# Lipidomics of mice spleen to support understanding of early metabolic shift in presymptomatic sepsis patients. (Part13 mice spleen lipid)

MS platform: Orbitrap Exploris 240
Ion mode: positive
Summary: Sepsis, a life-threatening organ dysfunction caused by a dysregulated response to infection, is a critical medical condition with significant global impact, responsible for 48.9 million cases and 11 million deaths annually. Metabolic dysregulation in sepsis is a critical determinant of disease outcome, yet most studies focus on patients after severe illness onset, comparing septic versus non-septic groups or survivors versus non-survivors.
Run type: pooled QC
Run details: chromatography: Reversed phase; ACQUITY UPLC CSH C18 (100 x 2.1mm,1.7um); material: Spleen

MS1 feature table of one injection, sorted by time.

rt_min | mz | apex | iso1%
16.88 | 1333.323 | 7.1e5 | 99
16.88 | 369.352 | 6.6e5 | 30
16.92 | 1359.878 | 8.2e5 | 175
16.97 | 852.802 | 8.2e5 | 62
16.97 | 878.817 | 5.7e5 | 63
16.97 | 908.864 | 5.7e5 | 61
16.97 | 904.833 | 5.1e5 | 57
17.22 | 880.833 | 6.0e5 | 64
20.15 | 228.105 | 7.8e5 | -
21.00 | 388.394 | 3.2e6 | 30
21.00 | 360.363 | 1.6e6 | 26
21.01 | 295.957 | 6.4e5 | -
21.02 | 226.951 | 1.4e6 | 5
21.03 | 430.914 | 5.7e5 | -
21.03 | 272.944 | 4.8e5 | 15
21.04 | 288.922 | 8.0e5 | 5
21.22 | 379.014 | 5.4e5 | -
21.58 | 924.270 | 1.5e6 | 89
21.58 | 850.252 | 1.4e6 | -
21.58 | 415.212 | 1.3e6 | -
21.58 | 851.252 | 1.2e6 | 82
21.58 | 776.233 | 1.2e6 | 66
21.58 | 998.289 | 1.1e6 | 99
21.58 | 488.301 | 1.0e6 | -
21.58 | 1072.307 | 6.3e5 | 94
21.58 | 702.214 | 5.9e5 | 66
21.58 | 388.394 | 4.9e5 | 30
